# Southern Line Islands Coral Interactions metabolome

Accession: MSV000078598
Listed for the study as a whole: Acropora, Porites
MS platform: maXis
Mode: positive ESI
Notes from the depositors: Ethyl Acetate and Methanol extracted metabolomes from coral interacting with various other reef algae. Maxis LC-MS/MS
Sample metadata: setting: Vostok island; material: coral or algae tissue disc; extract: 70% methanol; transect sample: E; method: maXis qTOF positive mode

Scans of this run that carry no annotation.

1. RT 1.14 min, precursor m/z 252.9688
MZ | 91.030 | 100.954 | 115.961 | 131.949 | 139.085 | 144.910 | 158.069 | 158.916 | 175.923 | 184.965 | 188.115 | 196.924 | 198.931 | 199.926 | 208.922 | 216.934 | 234.951 | 235.946
Rel. Int. | 34 | 30 | 27 | 26 | 42 | 21 | 30 | 21 | 34 | 23 | 24 | 24 | 100 | 27 | 27 | 37 | 56 | 23

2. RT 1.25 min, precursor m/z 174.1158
MZ | 88.981 | 101.955 | 106.065 | 116.966 | 120.951 | 122.947 | 138.951 | 139.952 | 140.943 | 140.964 | 142.016 | 148.941 | 150.953 | 154.954 | 155.971 | 156.957 | 156.980 | 168.958
Rel. Int. | 22 | 42 | 34 | 22 | 32 | 32 | 100 | 23 | 32 | 29 | 26 | 30 | 28 | 48 | 38 | 25 | 43 | 32

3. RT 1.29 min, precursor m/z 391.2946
MZ | 149.020 | 150.024 | 156.049 | 166.078 | 177.121 | 187.022 | 249.001 | 269.854 | 277.148 | 277.178 | 282.139 | 298.863 | 315.120 | 316.835 | 319.000 | 324.254 | 345.208 | 368.364
Rel. Int. | 100 | 27 | 29 | 22 | 29 | 32 | 21 | 30 | 23 | 26 | 30 | 23 | 23 | 39 | 30 | 23 | 36 | 23

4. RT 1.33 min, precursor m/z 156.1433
MZ | 98.091 | 98.963 | 100.110 | 106.961 | 108.005 | 116.932 | 124.977 | 128.067 | 133.976 | 142.983
Rel. Int. | 31 | 57 | 32 | 48 | 28 | 45 | 50 | 42 | 81 | 100

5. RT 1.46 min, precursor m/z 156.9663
MZ | 89.951 | 97.955 | 106.963 | 106.990 | 109.077 | 115.969 | 116.976 | 117.956 | 118.927 | 120.941 | 124.971 | 125.974 | 131.846 | 134.941 | 134.973 | 136.943 | 142.985 | 152.951
Rel. Int. | 34 | 68 | 29 | 39 | 24 | 32 | 99 | 32 | 25 | 25 | 100 | 38 | 25 | 32 | 34 | 25 | 64 | 25

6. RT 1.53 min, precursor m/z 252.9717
MZ | 101.947 | 114.953 | 115.967 | 134.938 | 151.008 | 169.033 | 172.113 | 180.915 | 185.935 | 192.886 | 196.926 | 198.930 | 199.921 | 216.913 | 216.944 | 217.929 | 234.949 | 241.060
Rel. Int. | 26 | 29 | 32 | 30 | 36 | 28 | 27 | 26 | 27 | 33 | 29 | 46 | 26 | 27 | 59 | 26 | 100 | 27

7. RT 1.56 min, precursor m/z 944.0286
MZ | 139.045 | 142.075 | 210.077 | 679.653 | 760.081 | 771.808 | 785.092 | 815.598 | 823.603 | 860.653 | 917.995 | 944.018
Rel. Int. | 21 | 21 | 31 | 11 | 26 | 14 | 9 | 11 | 10 | 18 | 15 | 100

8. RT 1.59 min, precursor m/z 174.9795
MZ | 97.951 | 104.904 | 107.068 | 120.912 | 122.950 | 130.018 | 131.000 | 136.937 | 138.952 | 139.170 | 156.962 | 157.964 | 158.913 | 158.970 | 166.954
Rel. Int. | 27 | 33 | 34 | 29 | 29 | 27 | 37 | 36 | 95 | 34 | 100 | 26 | 23 | 32 | 34

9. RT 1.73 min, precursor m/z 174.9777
MZ | 46.056 | 58.973 | 90.901 | 109.029 | 114.091 | 116.934 | 119.892 | 120.952 | 122.947 | 124.975 | 128.102 | 138.952 | 138.975 | 148.963 | 156.960 | 158.964 | 160.090 | 174.974
Rel. Int. | 35 | 32 | 22 | 28 | 26 | 33 | 19 | 43 | 34 | 25 | 26 | 100 | 31 | 23 | 73 | 25 | 22 | 49

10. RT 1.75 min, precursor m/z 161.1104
MZ | 115.060 | 117.051 | 126.966 | 127.055 | 138.954 | 143.071 | 144.076 | 145.087
Rel. Int. | 15 | 31 | 39 | 36 | 33 | 31 | 100 | 27

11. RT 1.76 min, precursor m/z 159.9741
MZ | 97.957 | 106.991 | 110.970 | 114.951 | 115.015 | 115.052 | 116.932 | 116.979 | 117.065 | 118.075 | 118.944 | 122.945 | 125.084 | 139.978 | 144.076 | 145.079 | 158.117 | 158.139
Rel. Int. | 41 | 46 | 42 | 30 | 40 | 38 | 36 | 77 | 34 | 43 | 39 | 32 | 38 | 36 | 100 | 40 | 32 | 34

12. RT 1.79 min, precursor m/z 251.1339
MZ | 75.918 | 84.983 | 123.066 | 130.966 | 135.008 | 155.919 | 159.112 | 161.903 | 166.969 | 194.910 | 198.925 | 199.921 | 208.919 | 216.945 | 217.929 | 234.946
Rel. Int. | 5 | 36 | 43 | 36 | 33 | 12 | 33 | 29 | 34 | 32 | 100 | 17 | 33 | 29 | 32 | 47

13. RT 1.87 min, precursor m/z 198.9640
MZ | 106.994 | 109.046 | 113.938 | 115.054 | 118.961 | 122.947 | 134.938 | 138.953 | 139.945 | 140.953 | 156.959 | 158.969 | 171.902 | 174.986 | 175.129 | 176.007 | 176.980 | 180.948
Rel. Int. | 31 | 29 | 26 | 33 | 29 | 100 | 31 | 86 | 30 | 35 | 56 | 29 | 31 | 32 | 16 | 30 | 48 | 28

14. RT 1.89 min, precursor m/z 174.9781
MZ | 94.895 | 106.886 | 106.991 | 116.979 | 119.894 | 120.951 | 120.997 | 122.947 | 128.105 | 130.002 | 134.941 | 138.951 | 139.957 | 140.956 | 146.975 | 148.960 | 156.961
Rel. Int. | 13 | 21 | 28 | 28 | 22 | 41 | 8 | 22 | 23 | 16 | 23 | 52 | 17 | 20 | 17 | 20 | 100

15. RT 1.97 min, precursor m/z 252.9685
MZ | 106.977 | 122.945 | 134.945 | 138.962 | 144.972 | 160.102 | 165.896 | 193.913 | 198.926 | 199.929 | 200.938 | 207.024 | 215.944 | 216.937 | 218.932 | 224.187 | 234.955 | 236.946
Rel. Int. | 30 | 29 | 33 | 34 | 40 | 38 | 31 | 34 | 54 | 29 | 30 | 28 | 28 | 57 | 31 | 28 | 100 | 32

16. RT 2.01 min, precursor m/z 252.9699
MZ | 104.957 | 110.008 | 120.954 | 123.084 | 128.901 | 135.941 | 158.883 | 174.985 | 178.068 | 184.975 | 198.927 | 216.944 | 218.932 | 232.968 | 234.929 | 234.956 | 244.876 | 252.970
Rel. Int. | 24 | 26 | 20 | 25 | 20 | 24 | 21 | 49 | 24 | 26 | 86 | 100 | 34 | 38 | 19 | 58 | 24 | 25

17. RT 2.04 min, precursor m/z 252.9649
MZ | 101.955 | 112.051 | 121.098 | 131.970 | 138.964 | 148.917 | 158.066 | 166.794 | 176.978 | 182.934 | 184.959 | 198.932 | 199.927 | 200.934 | 216.942 | 234.950 | 234.980 | 249.919
Rel. Int. | 21 | 23 | 29 | 29 | 33 | 31 | 26 | 21 | 27 | 33 | 21 | 100 | 33 | 23 | 34 | 54 | 28 | 25

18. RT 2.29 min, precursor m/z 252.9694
MZ | 97.069 | 140.920 | 157.959 | 167.926 | 168.922 | 184.053 | 185.910 | 190.924 | 196.946 | 198.929 | 199.780 | 199.932 | 208.936 | 216.934 | 218.934 | 234.946 | 235.942 | 236.932
Rel. Int. | 42 | 86 | 46 | 51 | 32 | 34 | 38 | 37 | 39 | 100 | 37 | 51 | 43 | 42 | 52 | 38 | 32 | 53

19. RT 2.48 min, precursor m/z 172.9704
MZ | 113.946 | 116.049 | 116.927 | 116.973 | 120.949 | 124.975 | 132.946 | 133.100 | 134.942 | 135.974 | 138.949 | 138.968 | 139.960 | 142.935 | 144.092 | 152.949 | 154.981 | 156.960
Rel. Int. | 42 | 66 | 43 | 64 | 52 | 61 | 88 | 48 | 95 | 55 | 100 | 68 | 68 | 48 | 47 | 45 | 61 | 90

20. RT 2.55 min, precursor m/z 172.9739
MZ | 88.953 | 95.976 | 107.941 | 108.087 | 111.023 | 114.014 | 114.089 | 116.928 | 120.954 | 130.013 | 132.002 | 133.980 | 134.944 | 135.939 | 138.952 | 152.950 | 156.961 | 163.958
Rel. Int. | 53 | 62 | 60 | 63 | 38 | 54 | 46 | 41 | 54 | 38 | 46 | 51 | 62 | 38 | 76 | 46 | 100 | 54

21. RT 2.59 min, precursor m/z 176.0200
MZ | 92.897 | 97.094 | 100.952 | 110.010 | 118.944 | 118.966 | 120.951 | 122.948 | 124.999 | 125.972 | 126.061 | 133.980 | 134.943 | 138.947 | 140.957 | 156.963 | 158.969 | 160.957
Rel. Int. | 30 | 26 | 45 | 41 | 27 | 39 | 27 | 64 | 29 | 43 | 13 | 45 | 32 | 43 | 39 | 37 | 100 | 28

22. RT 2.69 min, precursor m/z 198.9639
MZ | 120.951 | 122.945 | 138.950 | 140.947 | 143.943 | 156.961 | 158.961 | 168.937 | 173.970 | 174.969 | 176.972 | 192.983 | 193.980 | 194.910 | 195.138
Rel. Int. | 15 | 9 | 69 | 16 | 17 | 44 | 18 | 19 | 27 | 100 | 19 | 20 | 20 | 12 | 8

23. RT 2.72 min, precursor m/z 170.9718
MZ | 88.979 | 107.918 | 116.935 | 117.932 | 134.940 | 147.045 | 152.952
Rel. Int. | 39 | 26 | 41 | 35 | 100 | 35 | 49

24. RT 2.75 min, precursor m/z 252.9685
MZ | 133.907 | 135.944 | 144.948 | 153.015 | 167.914 | 169.904 | 174.984 | 183.013 | 198.927 | 200.931 | 205.903 | 216.893 | 216.941 | 218.945 | 230.928 | 234.889 | 234.948 | 252.968
Rel. Int. | 33 | 27 | 35 | 27 | 26 | 29 | 33 | 29 | 56 | 27 | 25 | 24 | 100 | 31 | 41 | 29 | 74 | 36

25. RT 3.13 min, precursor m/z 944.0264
MZ | 611.653 | 662.160 | 748.709 | 750.126 | 754.706 | 782.538 | 843.958 | 910.981
Rel. Int. | 100 | 15 | 39 | 56 | 83 | 32 | 59 | 76

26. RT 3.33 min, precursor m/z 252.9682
MZ | 132.911 | 132.950 | 160.985 | 164.985 | 177.911 | 181.117 | 198.932 | 208.933 | 209.921 | 216.938 | 217.947 | 218.934 | 234.949
Rel. Int. | 15 | 20 | 21 | 21 | 28 | 21 | 74 | 18 | 32 | 79 | 26 | 24 | 100

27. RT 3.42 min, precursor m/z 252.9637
MZ | 111.086 | 122.051 | 134.943 | 164.980 | 166.964 | 190.995 | 197.928 | 198.925 | 200.930 | 201.944 | 203.914 | 216.941 | 222.860 | 231.064 | 233.911 | 234.948 | 235.953 | 252.962
Rel. Int. | 23 | 34 | 24 | 37 | 31 | 34 | 36 | 91 | 24 | 40 | 26 | 60 | 23 | 27 | 31 | 100 | 36 | 31

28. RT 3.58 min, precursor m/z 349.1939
MZ | 118.084 | 133.106 | 175.106 | 180.095 | 198.920 | 208.074 | 216.893 | 217.037 | 233.871 | 235.032 | 243.902 | 256.867 | 256.922 | 264.949 | 293.131 | 295.918 | 306.854 | 329.888
Rel. Int. | 78 | 82 | 71 | 61 | 88 | 63 | 69 | 71 | 86 | 69 | 63 | 96 | 100 | 82 | 67 | 90 | 82 | 76

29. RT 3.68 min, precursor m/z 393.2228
MZ | 132.048 | 150.027 | 184.992 | 192.063 | 193.068 | 205.033 | 209.028 | 238.070 | 273.101 | 289.090 | 298.066 | 314.096 | 314.834 | 316.083 | 327.896 | 331.148 | 343.186 | 346.130
Rel. Int. | 32 | 31 | 36 | 100 | 38 | 31 | 33 | 31 | 34 | 33 | 35 | 32 | 36 | 36 | 43 | 36 | 34 | 30

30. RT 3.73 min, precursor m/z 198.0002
MZ | 94.965 | 97.122 | 109.096 | 116.971 | 120.951 | 130.955 | 138.952 | 140.951 | 156.964 | 157.957 | 158.966 | 168.974 | 169.080 | 171.118 | 174.974 | 175.971 | 176.981 | 182.117
Rel. Int. | 18 | 28 | 21 | 18 | 48 | 21 | 58 | 32 | 51 | 18 | 16 | 19 | 24 | 19 | 100 | 22 | 39 | 22

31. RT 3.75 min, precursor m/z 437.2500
MZ | 136.074 | 137.076 | 162.058 | 216.799 | 280.065 | 288.935 | 321.812 | 321.851 | 325.169 | 344.865 | 361.131 | 367.990 | 378.859 | 398.859 | 403.119 | 421.221 | 433.842 | 435.278
Rel. Int. | 74 | 89 | 91 | 89 | 67 | 65 | 74 | 81 | 70 | 94 | 83 | 100 | 65 | 69 | 76 | 85 | 76 | 89

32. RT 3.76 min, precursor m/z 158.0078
MZ | 53.066 | 97.953 | 99.979 | 101.949 | 102.001 | 106.965 | 106.991 | 112.958 | 115.094 | 115.969 | 117.928 | 124.972 | 125.971 | 128.939 | 134.936 | 142.062 | 143.070 | 144.072
Rel. Int. | 41 | 26 | 31 | 39 | 50 | 55 | 100 | 40 | 42 | 59 | 43 | 55 | 56 | 42 | 39 | 60 | 89 | 47

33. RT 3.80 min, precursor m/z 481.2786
MZ | 116.077 | 194.108 | 197.128 | 214.123 | 245.057 | 295.043 | 298.888 | 341.385 | 347.272 | 351.826 | 371.143 | 374.113 | 374.852 | 375.064 | 412.815 | 413.260 | 429.203
Rel. Int. | 88 | 43 | 47 | 73 | 63 | 43 | 62 | 48 | 42 | 67 | 48 | 100 | 60 | 63 | 50 | 45 | 63

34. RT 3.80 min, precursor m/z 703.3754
MZ | 135.003 | 155.075 | 167.121 | 213.117 | 242.081 | 310.173 | 311.179 | 312.180 | 400.167 | 482.910 | 535.730 | 554.386 | 571.756 | 577.773 | 586.860 | 592.762 | 641.263 | 686.331
Rel. Int. | 52 | 37 | 28 | 30 | 11 | 100 | 72 | 21 | 25 | 22 | 30 | 19 | 30 | 20 | 26 | 17 | 33 | 23

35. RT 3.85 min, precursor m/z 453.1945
MZ | 187.144 | 201.907 | 248.105 | 260.963 | 262.084 | 265.127 | 277.134 | 293.152 | 314.837 | 321.120 | 323.048 | 323.129 | 335.847 | 352.375 | 368.834 | 375.820 | 381.167 | 384.848
Rel. Int. | 35 | 32 | 37 | 33 | 41 | 36 | 48 | 54 | 37 | 100 | 34 | 38 | 33 | 37 | 43 | 37 | 36 | 34

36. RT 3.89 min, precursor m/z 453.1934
MZ | 130.111 | 191.193 | 261.114 | 263.118 | 264.115 | 265.128 | 274.114 | 277.135 | 292.146 | 303.109 | 321.121 | 322.124 | 334.374 | 341.241 | 364.159 | 377.179 | 379.161 | 438.818
Rel. Int. | 16 | 14 | 14 | 23 | 19 | 27 | 14 | 45 | 26 | 22 | 100 | 37 | 15 | 15 | 14 | 14 | 14 | 15

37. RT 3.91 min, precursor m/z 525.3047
MZ | 135.056 | 140.960 | 162.073 | 180.063 | 246.083 | 248.101 | 259.092 | 264.991 | 302.847 | 312.954 | 321.114 | 324.312 | 338.146 | 404.859 | 411.171 | 425.869 | 484.188 | 510.080
Rel. Int. | 40 | 31 | 41 | 30 | 40 | 32 | 29 | 37 | 34 | 32 | 100 | 41 | 30 | 38 | 29 | 30 | 29 | 32

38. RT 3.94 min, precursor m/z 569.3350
MZ | 175.124 | 189.113 | 209.993 | 217.075 | 249.086 | 277.158 | 281.025 | 368.987 | 401.841 | 431.461 | 435.165 | 443.031 | 443.484 | 468.149 | 471.747 | 475.164 | 478.424 | 567.343
Rel. Int. | 73 | 63 | 60 | 75 | 63 | 65 | 81 | 58 | 62 | 100 | 58 | 62 | 81 | 71 | 75 | 62 | 81 | 60

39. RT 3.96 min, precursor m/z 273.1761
MZ | 107.084 | 138.940 | 147.120 | 164.928 | 172.124 | 184.107 | 185.120 | 185.900 | 186.130 | 195.109 | 200.104 | 202.097 | 208.002 | 213.922 | 214.120 | 220.928 | 234.956 | 254.170
Rel. Int. | 17 | 23 | 19 | 22 | 21 | 18 | 100 | 21 | 16 | 20 | 32 | 19 | 17 | 20 | 17 | 16 | 16 | 17

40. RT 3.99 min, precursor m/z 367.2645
MZ | 107.084 | 185.114 | 194.119 | 197.064 | 205.144 | 216.867 | 232.920 | 245.113 | 247.901 | 279.157 | 298.922 | 299.177 | 323.882 | 354.651
Rel. Int. | 32 | 100 | 31 | 31 | 22 | 36 | 27 | 30 | 31 | 12 | 34 | 12 | 23 | 34

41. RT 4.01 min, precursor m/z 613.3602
MZ | 130.070 | 197.128 | 215.106 | 223.104 | 329.090 | 367.418 | 397.830 | 452.948 | 468.998 | 469.852 | 473.769 | 478.869 | 505.188 | 551.751 | 552.813 | 556.830 | 570.795 | 579.138
Rel. Int. | 58 | 48 | 69 | 87 | 52 | 92 | 77 | 100 | 73 | 87 | 67 | 52 | 69 | 69 | 71 | 83 | 50 | 60

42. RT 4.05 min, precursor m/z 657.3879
MZ | 132.077 | 135.049 | 147.043 | 209.152 | 229.129 | 230.154 | 330.163 | 345.216 | 476.385 | 499.838 | 510.049 | 515.819 | 548.809 | 551.021 | 557.223 | 559.138 | 571.808 | 655.805
Rel. Int. | 86 | 73 | 82 | 78 | 80 | 100 | 78 | 88 | 73 | 86 | 73 | 57 | 94 | 61 | 76 | 59 | 92 | 69

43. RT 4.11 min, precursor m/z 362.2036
MZ | 144.079 | 156.141 | 178.107 | 183.150 | 184.050 | 205.133 | 236.909 | 246.039 | 262.064 | 266.955 | 297.245 | 300.879 | 302.885 | 303.121 | 338.909 | 341.664 | 346.315 | 360.677
Rel. Int. | 64 | 100 | 54 | 63 | 55 | 51 | 64 | 75 | 66 | 61 | 64 | 63 | 53 | 50 | 51 | 70 | 53 | 54

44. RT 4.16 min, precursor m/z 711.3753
MZ | 205.132 | 265.133 | 265.166 | 321.119 | 338.149 | 339.149 | 378.366 | 484.182 | 485.190 | 501.210 | 502.033 | 502.218 | 512.181 | 512.356 | 529.205 | 530.207 | 587.181 | 602.736
Rel. Int. | 16 | 15 | 17 | 37 | 100 | 38 | 15 | 23 | 32 | 32 | 21 | 24 | 14 | 16 | 93 | 44 | 17 | 15

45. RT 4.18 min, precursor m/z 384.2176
MZ | 74.898 | 98.921 | 102.065 | 134.961 | 140.879 | 156.139 | 165.089 | 172.874 | 178.116 | 183.147 | 184.151 | 192.025 | 205.130 | 221.981 | 284.828 | 317.069 | 322.765 | 370.923
Rel. Int. | 4 | 6 | 5 | 5 | 5 | 8 | 6 | 5 | 9 | 22 | 5 | 5 | 100 | 5 | 5 | 6 | 5 | 6

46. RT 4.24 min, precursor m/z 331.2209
MZ | 111.010 | 115.064 | 134.944 | 148.989 | 178.934 | 181.039 | 202.878 | 213.890 | 214.207 | 225.898 | 249.922 | 256.185 | 262.112 | 271.986 | 272.887 | 296.867 | 297.165 | 297.883
Rel. Int. | 67 | 53 | 81 | 54 | 100 | 58 | 91 | 65 | 51 | 84 | 68 | 77 | 58 | 91 | 70 | 53 | 65 | 46

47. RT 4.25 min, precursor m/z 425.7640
MZ | 133.065 | 144.075 | 152.944 | 155.095 | 199.094 | 221.131 | 241.180 | 266.324 | 313.211 | 328.371 | 345.870 | 345.919 | 346.960 | 349.005 | 354.380 | 391.235 | 398.897 | 414.085
Rel. Int. | 52 | 57 | 66 | 54 | 53 | 49 | 58 | 51 | 57 | 62 | 61 | 68 | 56 | 75 | 100 | 54 | 66 | 63

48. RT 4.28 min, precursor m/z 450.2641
MZ | 101.088 | 119.033 | 131.066 | 144.015 | 204.184 | 220.868 | 226.979 | 229.168 | 268.098 | 320.213 | 357.866 | 362.830 | 375.970 | 382.365 | 387.821 | 418.373 | 447.238 | 448.245
Rel. Int. | 56 | 88 | 95 | 59 | 80 | 61 | 66 | 72 | 64 | 58 | 77 | 66 | 64 | 75 | 80 | 64 | 94 | 100

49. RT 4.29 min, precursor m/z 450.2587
MZ | 123.031 | 124.080 | 133.091 | 158.961 | 177.120 | 205.050 | 258.244 | 278.864 | 318.979 | 357.065 | 358.978 | 378.925 | 391.310 | 413.260 | 429.838 | 439.131 | 447.235 | 447.723
Rel. Int. | 69 | 85 | 87 | 75 | 89 | 85 | 70 | 74 | 87 | 100 | 84 | 67 | 87 | 62 | 74 | 69 | 64 | 59

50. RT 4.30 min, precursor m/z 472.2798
MZ | 103.071 | 127.032 | 278.917 | 284.100 | 321.840 | 325.173 | 332.979 | 348.095 | 348.404 | 372.367 | 395.882 | 408.946 | 409.252 | 415.817 | 420.873 | 430.305 | 439.148 | 470.270
Rel. Int. | 72 | 81 | 60 | 67 | 84 | 60 | 74 | 65 | 79 | 74 | 70 | 79 | 67 | 63 | 96 | 100 | 98 | 63

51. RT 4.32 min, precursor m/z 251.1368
MZ | 104.066 | 107.090 | 131.009 | 139.976 | 152.074 | 154.128 | 156.093 | 157.994 | 178.912 | 180.929 | 188.992 | 191.061 | 198.935 | 217.938 | 234.945 | 235.958 | 243.135 | 248.932
Rel. Int. | 40 | 33 | 32 | 23 | 36 | 45 | 29 | 25 | 32 | 27 | 32 | 32 | 41 | 29 | 100 | 39 | 29 | 31

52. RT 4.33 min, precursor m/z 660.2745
MZ | 136.075 | 225.235 | 300.859 | 338.147 | 339.151 | 438.873 | 484.194 | 498.175 | 501.036 | 501.200 | 517.791 | 529.209 | 531.252 | 540.189 | 557.202 | 558.272 | 559.223 | 580.805
Rel. Int. | 21 | 21 | 20 | 48 | 20 | 19 | 46 | 23 | 26 | 20 | 22 | 61 | 23 | 19 | 100 | 23 | 19 | 20

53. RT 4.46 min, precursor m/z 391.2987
MZ | 149.023 | 157.032 | 164.987 | 180.057 | 189.041 | 192.884 | 207.099 | 230.079 | 240.924 | 324.857 | 328.090 | 329.219 | 353.864 | 354.890 | 361.282 | 374.240 | 389.228 | 389.265
Rel. Int. | 100 | 34 | 33 | 33 | 34 | 31 | 33 | 33 | 31 | 33 | 41 | 34 | 36 | 49 | 33 | 33 | 33 | 41

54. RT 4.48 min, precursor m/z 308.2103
MZ | 125.106 | 127.084 | 136.055 | 149.133 | 178.057 | 182.942 | 185.907 | 185.926 | 198.886 | 210.128 | 214.131 | 220.871 | 232.904 | 236.150 | 238.165 | 274.061 | 288.876 | 303.179
Rel. Int. | 18 | 16 | 18 | 15 | 21 | 19 | 21 | 16 | 21 | 100 | 15 | 17 | 19 | 38 | 19 | 19 | 16 | 17

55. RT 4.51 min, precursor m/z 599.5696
MZ | 135.051 | 140.144 | 190.050 | 331.096 | 344.088 | 349.146 | 395.031 | 410.464 | 432.785 | 433.800 | 461.416 | 487.451 | 492.301 | 493.154 | 500.843 | 556.181 | 592.766 | 597.325
Rel. Int. | 49 | 46 | 46 | 45 | 76 | 53 | 49 | 54 | 100 | 78 | 50 | 66 | 59 | 45 | 46 | 55 | 79 | 55

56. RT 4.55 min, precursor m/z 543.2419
MZ | 233.129 | 241.119 | 265.138 | 266.133 | 309.695 | 335.139 | 336.141 | 352.166 | 364.136 | 466.169 | 467.181 | 481.232 | 498.207 | 498.504 | 499.210 | 521.271 | 526.197 | 541.235
Rel. Int. | 17 | 21 | 32 | 15 | 16 | 100 | 54 | 43 | 16 | 21 | 30 | 18 | 55 | 16 | 24 | 18 | 22 | 15

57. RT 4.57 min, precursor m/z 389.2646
MZ | 138.876 | 149.023 | 151.037 | 239.924 | 245.069 | 270.914 | 283.067 | 289.895 | 296.864 | 297.224 | 305.012 | 313.915 | 316.092 | 321.875 | 326.962 | 342.890 | 372.155 | 375.098
Rel. Int. | 63 | 82 | 77 | 74 | 55 | 71 | 55 | 68 | 71 | 62 | 68 | 65 | 65 | 69 | 100 | 89 | 75 | 71

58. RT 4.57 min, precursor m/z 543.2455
MZ | 165.099 | 223.151 | 231.064 | 302.954 | 303.100 | 332.325 | 333.694 | 335.136 | 336.145 | 373.966 | 389.116 | 395.993 | 412.831 | 442.407 | 447.790 | 457.325 | 466.169 | 499.192
Rel. Int. | 22 | 22 | 23 | 31 | 22 | 32 | 26 | 100 | 34 | 28 | 23 | 29 | 25 | 23 | 34 | 24 | 22 | 25

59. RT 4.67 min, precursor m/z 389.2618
MZ | 119.048 | 149.027 | 165.005 | 201.043 | 207.073 | 230.937 | 231.921 | 233.926 | 244.026 | 255.011 | 286.921 | 295.203 | 318.904 | 336.891 | 350.804 | 361.168 | 374.162 | 387.231
Rel. Int. | 30 | 100 | 25 | 23 | 31 | 25 | 23 | 26 | 27 | 27 | 25 | 24 | 32 | 30 | 26 | 27 | 25 | 42

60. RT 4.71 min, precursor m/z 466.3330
MZ | 109.103 | 145.101 | 153.131 | 158.080 | 160.115 | 199.148 | 213.169 | 224.122 | 227.144 | 229.156 | 241.159 | 319.241 | 320.250 | 337.048 | 337.252 | 338.254 | 338.903 | 412.287
Rel. Int. | 34 | 35 | 24 | 45 | 23 | 35 | 30 | 34 | 61 | 30 | 46 | 100 | 27 | 24 | 99 | 35 | 28 | 75

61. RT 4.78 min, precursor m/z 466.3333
MZ | 133.099 | 143.086 | 158.078 | 159.114 | 199.149 | 209.133 | 211.144 | 213.162 | 227.140 | 227.179 | 295.247 | 309.252 | 319.237 | 320.249 | 337.250 | 338.261 | 412.285 | 413.286
Rel. Int. | 34 | 29 | 40 | 30 | 38 | 69 | 26 | 44 | 100 | 41 | 28 | 25 | 70 | 31 | 59 | 27 | 78 | 49

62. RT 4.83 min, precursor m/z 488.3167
MZ | 115.965 | 269.096 | 272.943 | 275.870 | 285.941 | 330.007 | 345.945 | 347.794 | 364.805 | 368.880 | 392.815 | 394.824 | 395.245 | 402.843 | 413.256 | 415.273 | 470.292 | 472.288
Rel. Int. | 45 | 36 | 47 | 38 | 46 | 40 | 46 | 45 | 43 | 41 | 37 | 40 | 37 | 37 | 61 | 40 | 100 | 39

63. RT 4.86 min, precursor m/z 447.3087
MZ | 112.038 | 158.084 | 193.122 | 222.112 | 240.974 | 245.104 | 274.900 | 280.888 | 324.907 | 351.849 | 355.828 | 362.346 | 363.312 | 389.006 | 411.672 | 419.735 | 436.736 | 438.481
Rel. Int. | 88 | 90 | 86 | 86 | 88 | 82 | 90 | 88 | 86 | 100 | 84 | 82 | 98 | 100 | 92 | 90 | 100 | 96

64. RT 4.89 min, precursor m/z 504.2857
MZ | 135.042 | 160.044 | 233.071 | 301.871 | 302.117 | 321.126 | 329.031 | 330.911 | 341.656 | 352.853 | 353.856 | 364.835 | 378.971 | 424.868 | 428.807 | 437.802 | 440.951 | 464.843
Rel. Int. | 92 | 76 | 84 | 94 | 100 | 67 | 100 | 73 | 86 | 67 | 84 | 80 | 98 | 69 | 84 | 76 | 98 | 80

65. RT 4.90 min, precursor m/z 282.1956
MZ | 81.021 | 169.053 | 171.104 | 173.099 | 181.030 | 183.104 | 184.111 | 185.117 | 196.109 | 209.114 | 210.128 | 212.140 | 213.151 | 223.089 | 236.135 | 252.844 | 253.196 | 267.127
Rel. Int. | 11 | 13 | 14 | 13 | 10 | 11 | 100 | 34 | 10 | 13 | 11 | 13 | 10 | 11 | 11 | 11 | 11 | 10

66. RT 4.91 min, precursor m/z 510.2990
MZ | 160.037 | 184.112 | 197.080 | 259.159 | 266.906 | 288.146 | 364.850 | 399.824 | 402.140 | 402.192 | 414.807 | 436.811 | 437.314 | 440.792 | 452.871 | 472.257 | 486.296 | 507.336
Rel. Int. | 64 | 71 | 62 | 72 | 72 | 90 | 72 | 78 | 71 | 76 | 62 | 71 | 64 | 72 | 74 | 65 | 100 | 76

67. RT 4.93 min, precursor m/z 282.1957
MZ | 142.816 | 154.039 | 157.087 | 160.107 | 162.027 | 184.112 | 185.114 | 192.884 | 213.111 | 215.886 | 222.127 | 225.208 | 234.944 | 243.070 | 244.129 | 246.855 | 259.102 | 276.890
Rel. Int. | 30 | 41 | 41 | 35 | 32 | 100 | 33 | 30 | 30 | 40 | 35 | 48 | 34 | 32 | 32 | 31 | 40 | 30

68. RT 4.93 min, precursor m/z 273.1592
MZ | 101.945 | 105.071 | 168.061 | 172.973 | 176.094 | 186.918 | 189.022 | 190.945 | 201.763 | 213.137 | 218.129 | 226.120 | 230.907 | 234.957 | 244.133 | 250.918 | 252.958 | 254.922
Rel. Int. | 49 | 66 | 45 | 49 | 44 | 46 | 44 | 45 | 49 | 60 | 52 | 43 | 100 | 42 | 57 | 51 | 44 | 45

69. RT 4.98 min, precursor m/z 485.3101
MZ | 123.115 | 157.107 | 158.078 | 161.134 | 185.129 | 227.144 | 241.193 | 253.094 | 294.861 | 319.252 | 325.855 | 337.260 | 392.837 | 412.286 | 413.269 | 414.304 | 450.506 | 470.283
Rel. Int. | 47 | 44 | 54 | 42 | 45 | 43 | 96 | 47 | 48 | 61 | 43 | 42 | 79 | 75 | 88 | 45 | 51 | 100

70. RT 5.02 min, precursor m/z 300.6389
MZ | 168.095 | 192.889 | 204.099 | 217.098 | 222.136 | 222.938 | 224.903 | 231.939 | 235.124 | 244.130 | 251.931 | 252.117 | 252.912 | 255.182 | 259.891 | 263.733 | 269.929 | 273.018
Rel. Int. | 68 | 75 | 75 | 69 | 79 | 82 | 93 | 75 | 81 | 74 | 79 | 68 | 83 | 100 | 74 | 81 | 67 | 71

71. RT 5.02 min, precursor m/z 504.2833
MZ | 129.087 | 136.925 | 140.139 | 143.016 | 168.103 | 220.933 | 231.960 | 243.132 | 259.108 | 277.092 | 359.170 | 373.370 | 390.350 | 415.225 | 428.675 | 451.242 | 483.203 | 500.804
Rel. Int. | 67 | 81 | 64 | 62 | 62 | 79 | 60 | 76 | 57 | 60 | 66 | 64 | 100 | 100 | 78 | 66 | 59 | 67

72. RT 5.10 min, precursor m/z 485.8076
MZ | 122.125 | 267.180 | 293.070 | 298.196 | 303.176 | 337.251 | 359.884 | 384.966 | 412.285 | 412.787 | 413.294 | 426.038 | 431.304 | 459.329 | 461.259 | 468.266 | 470.284 | 484.157
Rel. Int. | 40 | 32 | 32 | 32 | 40 | 57 | 41 | 40 | 100 | 35 | 86 | 38 | 47 | 32 | 36 | 32 | 44 | 33

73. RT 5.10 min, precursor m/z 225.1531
MZ | 98.959 | 101.951 | 105.070 | 115.967 | 119.083 | 120.956 | 121.952 | 138.963 | 140.957 | 146.093 | 148.944 | 155.969 | 156.971 | 162.908 | 174.977 | 184.971 | 185.127 | 209.014
Rel. Int. | 31 | 50 | 34 | 36 | 45 | 46 | 43 | 27 | 30 | 29 | 100 | 38 | 69 | 33 | 35 | 32 | 33 | 31

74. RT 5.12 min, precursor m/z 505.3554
MZ | 122.066 | 129.069 | 220.109 | 263.122 | 265.173 | 279.143 | 290.113 | 306.244 | 319.203 | 341.668 | 351.894 | 390.346 | 391.062 | 400.390 | 412.836 | 445.318 | 448.418 | 486.266
Rel. Int. | 59 | 61 | 62 | 100 | 56 | 55 | 66 | 67 | 59 | 59 | 66 | 56 | 64 | 66 | 72 | 58 | 91 | 83
